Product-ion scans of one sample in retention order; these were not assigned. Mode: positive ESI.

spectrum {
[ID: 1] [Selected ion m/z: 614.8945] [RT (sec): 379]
131.0649 = 21%
133.0852 = 25%
209.1166 = 22%
219.1206 = 24%
225.1140 = 25%
232.1335 = 32%
265.0945 = 26%
273.2213 = 22%
291.2229 = 27%
309.1954 = 34%
319.2166 = 46%
420.9420 = 20%
427.2727 = 21%
451.2219 = 20%
472.1059 = 21%
542.4474 = 23%
604.4064 = 20%
606.3757 = 28%
611.3530 = 23%
612.4185 = 38%
612.9212 = 40%
614.9005 = 100%
}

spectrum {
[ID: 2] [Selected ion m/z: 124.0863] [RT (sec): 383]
81.0688 = 13%
107.0571 = 14%
115.9658 = 11%
124.0851 = 100%
}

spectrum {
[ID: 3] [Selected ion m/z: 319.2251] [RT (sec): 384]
95.0891 = 14%
109.0990 = 7%
136.1188 = 17%
151.0959 = 12%
165.9387 = 17%
201.8687 = 9%
235.8421 = 10%
251.9204 = 14%
259.1719 = 10%
291.1953 = 7%
299.2321 = 11%
317.2294 = 10%
317.2557 = 16%
319.2292 = 100%
}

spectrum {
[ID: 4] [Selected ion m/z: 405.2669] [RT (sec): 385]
97.0650 = 79%
101.0709 = 35%
112.9852 = 37%
115.0733 = 39%
120.9924 = 33%
165.0565 = 35%
215.1826 = 30%
235.0214 = 27%
237.1460 = 37%
321.2524 = 26%
322.2465 = 29%
333.1761 = 51%
345.2252 = 38%
365.1152 = 31%
369.2350 = 26%
384.1516 = 23%
387.2506 = 100%
388.2549 = 31%
388.2728 = 30%
389.2488 = 23%
401.2197 = 26%
403.3162 = 29%
}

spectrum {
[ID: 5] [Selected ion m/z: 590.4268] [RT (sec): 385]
103.0346 = 12%
177.1131 = 19%
235.1562 = 12%
246.0681 = 12%
247.2084 = 21%
273.2261 = 14%
292.2512 = 12%
293.1333 = 12%
327.1954 = 11%
327.2365 = 15%
328.1901 = 12%
338.2412 = 20%
385.2131 = 12%
419.1630 = 12%
431.9605 = 12%
500.7347 = 11%
573.3967 = 44%
574.4158 = 12%
575.3081 = 14%
581.8925 = 14%
588.3735 = 12%
590.4183 = 100%
}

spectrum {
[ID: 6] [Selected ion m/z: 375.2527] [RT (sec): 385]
80.9498 = 9%
87.0789 = 7%
149.0548 = 7%
155.0368 = 13%
173.0661 = 6%
193.0638 = 8%
223.8982 = 8%
248.0946 = 6%
272.0517 = 4%
281.2373 = 7%
311.2667 = 7%
313.1002 = 9%
335.2405 = 5%
341.2059 = 7%
342.2044 = 10%
357.1566 = 7%
373.2230 = 5%
373.3491 = 5%
375.2498 = 100%
}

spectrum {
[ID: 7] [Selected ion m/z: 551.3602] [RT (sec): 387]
95.0067 = 6%
201.1652 = 6%
214.1157 = 7%
222.0478 = 6%
253.1113 = 6%
299.2613 = 6%
301.2106 = 8%
327.1937 = 10%
366.1994 = 7%
385.3134 = 6%
385.9809 = 8%
427.1859 = 6%
431.9493 = 10%
457.9547 = 5%
465.2533 = 9%
466.7945 = 7%
508.4904 = 9%
517.9852 = 5%
531.3799 = 10%
548.4105 = 8%
548.8483 = 6%
551.3572 = 100%
}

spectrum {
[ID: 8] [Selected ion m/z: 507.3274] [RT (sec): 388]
144.9655 = 24%
263.1128 = 21%
271.9041 = 18%
299.0230 = 23%
361.2079 = 22%
393.1153 = 14%
407.2124 = 21%
408.9293 = 17%
418.1547 = 15%
419.2568 = 16%
434.2776 = 21%
440.1512 = 30%
454.1720 = 16%
458.1551 = 27%
465.1680 = 28%
466.9608 = 14%
467.1832 = 21%
473.1681 = 18%
476.1402 = 24%
500.2224 = 19%
503.6530 = 28%
507.3304 = 100%
}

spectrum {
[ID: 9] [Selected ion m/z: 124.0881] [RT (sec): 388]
124.0867 = 100%
}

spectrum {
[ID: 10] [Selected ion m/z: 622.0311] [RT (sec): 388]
87.0412 = 6%
133.0912 = 7%
227.9206 = 5%
249.9150 = 4%
274.9410 = 5%
283.1536 = 5%
317.8719 = 4%
320.2265 = 4%
320.9604 = 5%
321.2374 = 17%
322.2471 = 12%
325.1906 = 4%
330.9886 = 4%
341.2073 = 5%
350.1357 = 7%
351.9326 = 6%
391.0807 = 5%
455.9298 = 4%
496.3622 = 5%
540.0012 = 7%
582.1132 = 4%
622.0268 = 100%
}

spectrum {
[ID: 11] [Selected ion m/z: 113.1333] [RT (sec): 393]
99.2002 = 100%
}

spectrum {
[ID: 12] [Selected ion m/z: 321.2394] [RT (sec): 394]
224.9121 = 12%
231.2307 = 9%
234.8664 = 5%
260.8734 = 13%
321.2367 = 100%
}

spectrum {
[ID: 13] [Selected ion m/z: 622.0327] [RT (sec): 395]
157.1727 = 4%
215.9945 = 5%
260.9650 = 4%
269.9455 = 5%
287.9400 = 6%
288.9398 = 6%
292.1869 = 4%
308.9496 = 5%
315.1947 = 4%
321.2400 = 89%
321.3094 = 4%
322.2420 = 29%
323.2191 = 5%
327.1606 = 5%
339.1561 = 4%
441.7404 = 4%
517.3770 = 5%
540.0076 = 11%
558.0055 = 6%
586.3024 = 5%
620.3384 = 5%
622.0262 = 100%
}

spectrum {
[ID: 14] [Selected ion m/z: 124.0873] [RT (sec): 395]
107.0595 = 10%
124.0888 = 100%
}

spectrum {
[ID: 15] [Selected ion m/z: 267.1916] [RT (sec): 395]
109.1010 = 7%
111.1181 = 8%
125.0990 = 6%
209.9090 = 7%
249.2625 = 9%
267.1917 = 100%
}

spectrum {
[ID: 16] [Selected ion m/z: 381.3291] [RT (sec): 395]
117.0362 = 12%
121.0174 = 12%
123.0431 = 9%
185.1019 = 15%
209.0462 = 8%
253.1375 = 3%
268.1614 = 6%
289.1694 = 5%
295.1901 = 12%
315.1844 = 9%
321.2285 = 2%
323.2472 = 8%
324.2586 = 4%
340.1705 = 8%
343.2177 = 24%
345.2292 = 5%
345.2831 = 5%
364.3340 = 10%
379.2949 = 14%
381.3297 = 100%
}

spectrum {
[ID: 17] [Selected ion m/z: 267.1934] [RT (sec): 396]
96.9952 = 10%
97.0162 = 10%
100.0388 = 7%
109.0955 = 5%
111.1175 = 13%
128.1214 = 8%
167.1760 = 6%
186.1146 = 8%
189.1125 = 14%
190.1611 = 12%
203.1414 = 12%
220.8975 = 8%
221.1835 = 7%
267.1899 = 100%
}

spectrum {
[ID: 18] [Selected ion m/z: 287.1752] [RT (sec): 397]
115.8672 = 12%
168.9819 = 9%
191.1769 = 10%
194.0321 = 16%
205.0459 = 11%
225.2195 = 4%
235.8993 = 11%
247.0759 = 10%
271.2393 = 9%
285.2765 = 12%
287.1745 = 100%
}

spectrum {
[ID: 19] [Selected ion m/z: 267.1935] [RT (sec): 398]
81.0711 = 33%
97.0048 = 61%
97.0981 = 8%
105.0815 = 27%
111.0815 = 24%
114.0935 = 29%
202.8852 = 36%
208.0964 = 31%
226.2644 = 31%
249.2522 = 13%
267.1910 = 100%
}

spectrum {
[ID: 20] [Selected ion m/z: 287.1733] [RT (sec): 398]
104.9799 = 10%
111.1072 = 16%
198.8853 = 11%
239.1115 = 30%
263.8810 = 7%
267.2638 = 16%
269.2456 = 23%
287.1748 = 100%
}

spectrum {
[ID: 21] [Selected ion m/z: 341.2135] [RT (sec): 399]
99.1167 = 13%
248.9820 = 8%
257.9570 = 4%
263.1987 = 12%
264.2190 = 4%
280.1931 = 8%
281.2135 = 12%
283.0302 = 6%
283.1867 = 9%
283.2206 = 12%
287.2441 = 12%
303.0122 = 4%
303.2654 = 7%
327.0412 = 12%
339.2283 = 9%
341.2138 = 100%
}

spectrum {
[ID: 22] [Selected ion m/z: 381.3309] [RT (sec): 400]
123.1185 = 13%
125.0947 = 22%
254.1180 = 10%
267.1226 = 14%
283.0314 = 14%
285.2741 = 18%
287.1927 = 6%
310.6646 = 23%
327.0343 = 8%
329.2846 = 11%
335.1947 = 8%
341.2300 = 9%
343.2188 = 24%
360.2571 = 9%
360.3443 = 10%
363.3107 = 9%
365.2632 = 14%
369.1966 = 14%
379.2915 = 14%
381.3266 = 100%
}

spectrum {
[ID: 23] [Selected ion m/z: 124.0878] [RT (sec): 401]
124.0382 = 63%
124.0868 = 100%
124.1043 = 45%
124.3116 = 5%
124.5069 = 8%
}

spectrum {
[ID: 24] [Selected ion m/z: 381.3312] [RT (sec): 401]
111.1142 = 3%
122.0187 = 7%
124.0341 = 13%
145.0433 = 12%
150.0475 = 13%
167.0910 = 8%
211.0484 = 7%
211.1681 = 10%
237.9221 = 7%
292.1386 = 9%
300.1434 = 7%
313.2031 = 6%
329.2778 = 2%
339.2109 = 9%
342.2273 = 2%
343.1819 = 14%
343.2715 = 11%
359.3239 = 8%
366.2768 = 11%
379.3132 = 8%
381.3286 = 100%
}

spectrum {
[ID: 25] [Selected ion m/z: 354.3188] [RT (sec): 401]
82.9432 = 20%
125.1041 = 19%
129.0704 = 16%
220.9456 = 22%
312.1801 = 25%
313.2889 = 47%
314.2878 = 14%
320.8614 = 11%
331.3055 = 35%
333.3810 = 7%
333.9201 = 6%
334.0852 = 9%
339.2198 = 10%
354.3197 = 100%
}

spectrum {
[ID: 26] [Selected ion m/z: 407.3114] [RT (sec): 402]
86.0981 = 16%
128.9850 = 17%
165.0714 = 16%
169.0356 = 20%
184.0724 = 100%
193.1781 = 14%
207.0141 = 14%
243.1663 = 16%
253.1446 = 14%
264.2698 = 20%
274.2004 = 19%
367.0830 = 14%
368.3872 = 19%
369.2939 = 20%
382.1515 = 20%
388.2283 = 24%
389.2061 = 23%
399.8567 = 29%
405.2182 = 15%
405.3148 = 18%
405.4166 = 15%
407.3071 = 52%
}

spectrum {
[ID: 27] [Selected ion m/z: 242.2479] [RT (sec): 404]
85.1014 = 24%
135.1150 = 18%
141.1622 = 13%
170.0519 = 16%
213.1252 = 18%
223.2042 = 21%
242.2510 = 100%
}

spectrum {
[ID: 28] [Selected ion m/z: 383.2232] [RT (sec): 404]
80.9475 = 11%
140.9976 = 18%
169.2003 = 28%
221.1532 = 17%
227.1078 = 19%
262.9875 = 19%
263.1918 = 17%
269.2510 = 20%
271.1708 = 17%
305.2466 = 21%
312.1679 = 14%
313.1836 = 17%
321.2098 = 26%
340.8631 = 21%
342.0618 = 29%
360.2534 = 15%
363.3105 = 21%
367.3795 = 18%
381.2255 = 23%
381.3255 = 40%
381.3557 = 20%
383.2252 = 100%
}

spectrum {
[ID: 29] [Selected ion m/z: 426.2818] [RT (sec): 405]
131.0490 = 5%
198.0225 = 12%
200.9834 = 7%
209.1089 = 2%
253.2224 = 7%
258.0858 = 9%
271.1582 = 9%
295.2551 = 9%
309.9782 = 7%
327.0683 = 5%
351.1336 = 8%
356.1713 = 8%
361.2091 = 8%
367.1843 = 9%
379.3903 = 3%
383.1326 = 6%
410.2778 = 7%
424.2936 = 4%
424.4371 = 7%
426.2761 = 100%
}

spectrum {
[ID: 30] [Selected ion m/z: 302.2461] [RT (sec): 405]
97.0615 = 17%
109.0982 = 13%
111.1149 = 9%
117.0018 = 26%
118.0032 = 25%
119.0764 = 18%
135.0057 = 18%
187.9784 = 15%
195.1124 = 12%
260.9367 = 14%
283.2587 = 9%
302.2441 = 100%
}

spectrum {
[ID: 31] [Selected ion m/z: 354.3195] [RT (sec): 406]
117.0724 = 17%
149.0979 = 23%
161.1302 = 12%
178.0722 = 12%
179.1434 = 11%
182.9774 = 14%
236.9701 = 10%
245.2264 = 8%
255.1532 = 12%
296.2187 = 17%
312.1701 = 25%
314.2915 = 21%
320.0157 = 11%
331.3063 = 51%
332.2273 = 13%
333.3301 = 7%
335.2538 = 8%
337.2718 = 8%
337.3090 = 11%
339.1628 = 6%
348.2152 = 13%
354.3156 = 100%
}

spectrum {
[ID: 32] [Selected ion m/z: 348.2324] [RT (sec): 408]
119.0851 = 100%
120.0914 = 19%
159.0120 = 16%
200.0358 = 17%
213.0533 = 21%
275.1955 = 12%
289.2143 = 6%
313.2505 = 19%
324.2540 = 15%
346.2309 = 15%
}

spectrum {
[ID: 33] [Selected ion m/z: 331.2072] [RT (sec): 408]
95.0149 = 20%
119.0852 = 100%
120.0893 = 20%
121.0631 = 8%
137.0082 = 16%
148.9820 = 9%
159.1131 = 14%
192.1077 = 3%
205.1072 = 9%
237.1261 = 10%
242.2154 = 3%
249.1931 = 10%
275.1605 = 3%
307.2133 = 9%
308.2198 = 8%
308.2713 = 10%
313.2579 = 12%
315.1740 = 6%
315.2182 = 8%
317.1777 = 11%
}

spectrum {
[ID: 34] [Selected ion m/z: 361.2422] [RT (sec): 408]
98.0673 = 5%
103.0205 = 24%
120.0114 = 18%
174.0003 = 12%
174.0205 = 45%
174.0561 = 19%
175.0164 = 9%
175.0409 = 93%
177.0388 = 13%
192.0331 = 100%
194.0308 = 14%
239.2167 = 13%
257.1381 = 13%
262.1028 = 9%
317.2971 = 12%
319.2217 = 9%
321.2486 = 13%
341.3230 = 13%
347.3176 = 7%
359.2620 = 18%
361.2426 = 30%
}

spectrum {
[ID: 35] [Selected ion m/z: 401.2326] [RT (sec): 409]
81.0697 = 6%
87.0269 = 5%
151.0815 = 6%
155.0667 = 5%
157.0072 = 4%
157.9984 = 8%
190.9642 = 8%
217.0553 = 5%
223.1695 = 4%
230.9095 = 5%
291.1183 = 7%
311.2851 = 5%
323.2081 = 6%
364.2434 = 6%
379.6644 = 8%
381.2981 = 4%
383.3055 = 5%
384.3315 = 5%
385.2323 = 4%
399.2209 = 19%
399.3140 = 14%
401.2347 = 100%
}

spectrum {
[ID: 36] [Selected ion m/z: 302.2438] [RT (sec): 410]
115.0412 = 87%
118.9782 = 48%
143.0777 = 100%
166.0666 = 58%
208.8902 = 66%
248.0782 = 43%
255.7167 = 14%
261.9143 = 28%
265.0766 = 62%
}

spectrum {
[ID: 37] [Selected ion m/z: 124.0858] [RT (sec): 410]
123.1111 = 12%
124.0353 = 13%
124.0864 = 100%
}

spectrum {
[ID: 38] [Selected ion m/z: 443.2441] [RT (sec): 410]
121.0728 = 7%
130.9267 = 7%
160.1267 = 13%
168.1463 = 7%
231.0704 = 10%
288.1451 = 8%
320.0959 = 10%
321.2931 = 7%
322.8262 = 5%
344.1953 = 8%
362.2417 = 7%
363.7976 = 4%
379.9299 = 2%
385.1960 = 18%
389.2217 = 5%
407.2573 = 7%
409.4114 = 8%
419.1301 = 5%
423.2908 = 10%
443.2413 = 100%
}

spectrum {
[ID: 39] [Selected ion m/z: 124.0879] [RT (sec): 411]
98.9593 = 11%
124.0860 = 100%
}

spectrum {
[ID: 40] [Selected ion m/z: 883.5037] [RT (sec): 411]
154.0938 = 6%
231.0397 = 5%
362.2626 = 7%
379.2777 = 6%
386.2296 = 6%
403.2781 = 5%
423.1577 = 5%
427.2713 = 7%
443.2434 = 4%
477.2798 = 7%
491.1645 = 5%
505.3400 = 5%
507.2711 = 100%
507.9654 = 5%
508.2744 = 14%
508.3930 = 5%
509.1187 = 12%
509.2708 = 5%
511.4779 = 5%
780.9766 = 5%
835.9263 = 5%
840.4385 = 5%
}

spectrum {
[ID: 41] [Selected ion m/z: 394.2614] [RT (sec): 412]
119.0176 = 36%
120.0173 = 16%
120.9974 = 100%
122.9901 = 18%
123.0097 = 20%
139.0060 = 55%
191.0366 = 71%
194.9620 = 14%
195.1228 = 16%
196.0178 = 13%
209.0438 = 34%
211.0636 = 15%
222.0216 = 18%
241.2035 = 16%
243.1394 = 15%
283.0194 = 20%
289.7630 = 12%
291.1766 = 19%
307.1933 = 26%
373.2221 = 17%
374.2773 = 14%
377.2393 = 63%
}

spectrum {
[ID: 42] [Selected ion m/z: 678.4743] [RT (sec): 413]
162.1084 = 22%
193.1200 = 15%
256.2294 = 14%
360.2011 = 20%
367.1919 = 14%
367.2695 = 16%
393.2135 = 19%
399.2212 = 100%
400.2193 = 65%
401.2397 = 25%
403.3051 = 21%
419.1805 = 17%
420.1292 = 14%
438.2401 = 15%
443.1787 = 16%
492.1168 = 15%
516.3141 = 27%
549.2870 = 20%
607.2303 = 18%
631.4501 = 16%
656.3745 = 19%
660.4340 = 17%
}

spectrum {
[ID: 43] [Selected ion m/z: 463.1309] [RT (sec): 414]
104.9106 = 12%
203.0912 = 13%
207.0265 = 20%
209.0233 = 12%
223.0667 = 70%
225.0166 = 12%
225.0440 = 64%
248.0630 = 12%
248.9884 = 13%
265.0217 = 14%
266.9911 = 13%
281.0482 = 79%
283.0437 = 14%
297.0804 = 42%
298.0885 = 16%
299.0600 = 100%
300.0698 = 18%
355.0649 = 21%
371.1046 = 32%
372.1126 = 13%
405.0973 = 15%
461.3390 = 19%
}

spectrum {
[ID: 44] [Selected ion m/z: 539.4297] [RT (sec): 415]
96.9896 = 10%
117.0898 = 8%
183.1734 = 12%
196.1702 = 8%
209.1160 = 9%
228.1185 = 9%
275.0454 = 8%
279.1903 = 14%
281.2094 = 100%
281.2448 = 19%
282.8358 = 9%
285.1724 = 11%
297.1701 = 8%
303.1832 = 9%
317.2212 = 9%
322.2377 = 13%
371.2166 = 11%
519.3991 = 12%
520.4003 = 8%
523.3562 = 9%
536.3846 = 9%
537.3859 = 44%
}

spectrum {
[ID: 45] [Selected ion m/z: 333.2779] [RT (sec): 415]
99.1131 = 7%
99.1330 = 10%
119.0145 = 3%
137.0060 = 5%
149.0245 = 14%
163.0427 = 6%
167.0370 = 24%
180.1440 = 1%
241.0284 = 2%
262.2111 = 4%
269.2466 = 9%
294.8148 = 5%
308.8898 = 7%
313.2560 = 5%
331.2245 = 6%
333.2776 = 100%
}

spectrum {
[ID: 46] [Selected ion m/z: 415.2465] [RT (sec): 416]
80.9509 = 27%
137.1378 = 29%
172.0249 = 29%
175.0420 = 31%
175.0848 = 31%
184.0847 = 39%
184.1047 = 33%
190.9180 = 28%
257.2087 = 29%
264.2668 = 65%
275.1321 = 46%
301.1432 = 29%
305.8083 = 41%
315.1879 = 40%
327.2611 = 28%
339.1754 = 40%
352.3502 = 24%
357.2176 = 100%
376.2810 = 25%
391.1950 = 35%
393.1868 = 29%
406.3623 = 28%
}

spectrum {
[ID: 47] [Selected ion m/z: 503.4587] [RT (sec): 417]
123.1163 = 13%
170.0787 = 2%
175.0800 = 2%
194.1165 = 2%
219.0164 = 2%
250.2245 = 3%
258.2158 = 3%
289.9711 = 2%
343.2544 = 3%
357.2194 = 5%
364.3259 = 3%
372.3294 = 2%
380.1306 = 3%
428.3605 = 4%
430.3648 = 11%
431.3758 = 4%
445.2419 = 2%
459.2166 = 3%
488.1123 = 2%
501.3057 = 2%
501.3478 = 2%
503.4580 = 100%
}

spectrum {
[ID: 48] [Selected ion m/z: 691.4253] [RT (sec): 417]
99.0421 = 8%
172.9526 = 7%
299.2661 = 6%
301.1594 = 9%
329.1865 = 8%
357.2058 = 100%
358.2049 = 21%
359.2058 = 7%
401.2431 = 8%
403.2342 = 8%
405.0087 = 10%
407.3291 = 7%
415.2054 = 8%
417.2275 = 11%
450.1584 = 8%
481.1780 = 10%
493.2522 = 11%
552.1224 = 6%
626.7576 = 6%
648.0255 = 9%
688.5058 = 6%
689.3737 = 6%
}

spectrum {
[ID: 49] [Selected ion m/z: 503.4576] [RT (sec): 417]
123.1177 = 7%
138.1232 = 3%
204.9879 = 2%
246.1933 = 2%
263.1970 = 2%
280.9506 = 2%
303.3123 = 3%
321.3157 = 3%
333.2801 = 2%
365.3116 = 2%
365.3324 = 2%
385.2751 = 2%
402.3778 = 2%
430.3646 = 19%
431.3704 = 6%
435.3125 = 2%
443.2414 = 2%
500.3307 = 3%
501.2669 = 2%
501.3798 = 2%
501.4377 = 4%
503.4557 = 100%
}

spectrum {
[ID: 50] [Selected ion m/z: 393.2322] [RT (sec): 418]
85.0999 = 18%
102.9859 = 81%
120.9970 = 23%
135.0092 = 100%
139.0029 = 21%
158.9930 = 24%
177.0611 = 18%
188.0261 = 18%
193.0137 = 49%
194.0208 = 19%
207.0336 = 49%
207.1054 = 15%
209.0301 = 23%
225.0393 = 19%
226.0515 = 45%
283.1617 = 28%
289.1891 = 19%
301.1674 = 16%
329.3081 = 17%
343.2969 = 18%
373.2187 = 16%
391.3174 = 16%
}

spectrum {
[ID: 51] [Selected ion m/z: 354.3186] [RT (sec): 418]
77.0060 = 35%
113.0769 = 26%
113.1301 = 38%
117.0729 = 25%
132.0872 = 22%
167.1459 = 22%
171.0484 = 25%
192.1486 = 32%
257.2119 = 30%
297.1816 = 26%
300.1150 = 21%
314.1992 = 21%
314.2831 = 21%
316.2068 = 30%
331.3015 = 100%
333.3108 = 26%
335.2275 = 40%
335.2867 = 31%
336.3251 = 25%
337.2952 = 30%
352.3240 = 58%
354.3133 = 100%
}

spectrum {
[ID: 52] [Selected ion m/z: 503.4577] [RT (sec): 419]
111.1188 = 2%
123.1176 = 15%
202.0935 = 2%
215.1269 = 2%
220.0540 = 2%
221.0818 = 2%
228.1317 = 2%
231.1446 = 2%
281.9207 = 2%
308.2751 = 2%
319.2951 = 2%
364.3126 = 4%
365.3342 = 2%
388.0140 = 2%
403.3736 = 2%
430.3639 = 10%
431.3730 = 6%
432.4054 = 2%
476.2202 = 2%
501.2689 = 2%
501.4413 = 4%
503.4573 = 100%
}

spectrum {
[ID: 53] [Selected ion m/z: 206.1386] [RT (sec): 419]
84.9645 = 22%
136.0858 = 20%
170.1169 = 12%
179.0891 = 10%
206.1358 = 100%
}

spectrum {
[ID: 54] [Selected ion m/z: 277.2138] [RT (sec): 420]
92.0861 = 19%
156.9917 = 100%
269.1097 = 78%
}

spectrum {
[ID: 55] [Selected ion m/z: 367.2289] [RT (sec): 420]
177.0939 = 9%
177.1623 = 10%
194.0045 = 6%
196.8699 = 8%
197.0003 = 10%
217.1891 = 9%
261.0494 = 8%
263.1982 = 7%
305.2506 = 8%
308.2639 = 7%
312.1726 = 35%
322.0580 = 4%
322.1548 = 5%
324.3577 = 7%
327.0468 = 9%
328.2366 = 6%
328.8508 = 8%
349.3418 = 10%
353.2055 = 5%
367.2325 = 100%
}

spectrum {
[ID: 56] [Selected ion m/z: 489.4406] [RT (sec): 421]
118.9162 = 11%
163.0762 = 28%
164.0789 = 12%
177.0977 = 16%
179.1057 = 20%
181.9355 = 11%
195.0969 = 15%
225.1188 = 21%
244.0390 = 11%
301.1598 = 20%
315.2684 = 13%
333.1546 = 11%
348.8097 = 11%
350.3189 = 14%
379.2917 = 15%
407.7810 = 13%
416.3504 = 13%
455.1165 = 11%
473.3452 = 13%
487.1156 = 12%
487.2639 = 13%
489.4384 = 100%
}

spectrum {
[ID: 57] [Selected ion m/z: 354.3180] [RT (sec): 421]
99.0579 = 13%
121.1016 = 19%
127.0913 = 12%
151.0692 = 14%
239.2255 = 13%
252.1501 = 20%
254.8421 = 16%
295.2770 = 11%
312.0400 = 16%
313.2913 = 24%
314.2834 = 12%
326.1845 = 13%
329.2859 = 10%
331.2601 = 15%
331.3034 = 100%
331.3476 = 15%
332.3049 = 29%
333.2947 = 35%
334.2812 = 10%
352.2858 = 11%
352.3340 = 16%
354.3194 = 91%
}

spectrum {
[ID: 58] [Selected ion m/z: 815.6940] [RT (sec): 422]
184.0734 = 100%
184.1124 = 3%
185.0775 = 11%
215.0955 = 2%
242.8417 = 3%
271.1083 = 3%
278.0937 = 3%
281.0587 = 3%
369.2391 = 3%
384.1790 = 4%
441.8636 = 3%
465.2812 = 2%
471.0096 = 2%
501.2927 = 2%
503.2401 = 2%
520.9794 = 2%
571.1506 = 2%
613.7946 = 2%
708.9929 = 2%
752.2225 = 2%
812.4913 = 2%
815.6973 = 27%
}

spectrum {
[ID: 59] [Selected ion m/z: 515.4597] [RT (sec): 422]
97.0981 = 7%
101.0726 = 5%
123.1148 = 13%
173.1195 = 8%
185.0580 = 8%
221.0818 = 6%
264.2328 = 5%
276.8686 = 7%
277.2164 = 6%
277.2948 = 10%
279.3015 = 9%
291.2113 = 9%
296.2963 = 7%
331.3098 = 5%
369.2767 = 6%
376.3193 = 13%
414.3760 = 6%
442.3730 = 15%
443.3497 = 6%
444.3928 = 12%
499.4233 = 6%
515.4554 = 100%
}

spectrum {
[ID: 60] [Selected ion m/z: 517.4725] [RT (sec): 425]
97.1014 = 4%
109.1082 = 4%
123.1189 = 17%
137.0751 = 4%
140.0660 = 4%
149.1792 = 4%
152.1114 = 4%
179.1281 = 4%
179.1785 = 4%
182.1155 = 4%
184.0626 = 4%
277.3191 = 4%
305.3193 = 4%
343.1982 = 4%
376.3196 = 5%
442.3631 = 23%
444.3578 = 5%
444.3804 = 4%
445.3782 = 8%
515.2932 = 6%
515.4586 = 69%
517.4719 = 100%
}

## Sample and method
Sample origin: Homo sapiens
Acquired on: maXis
Study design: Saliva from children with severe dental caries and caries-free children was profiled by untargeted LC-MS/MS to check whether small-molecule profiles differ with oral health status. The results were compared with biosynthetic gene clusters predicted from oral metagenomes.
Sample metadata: clinical group: healthy, caries free; material: saliva; dentition stage: Primary; extract: methanol-water (4:1); method: C18 reverse phase, ESI positive, maXis
Project: Children Saliva
Keywords: Saliva Childhood Caries Health
MassIVE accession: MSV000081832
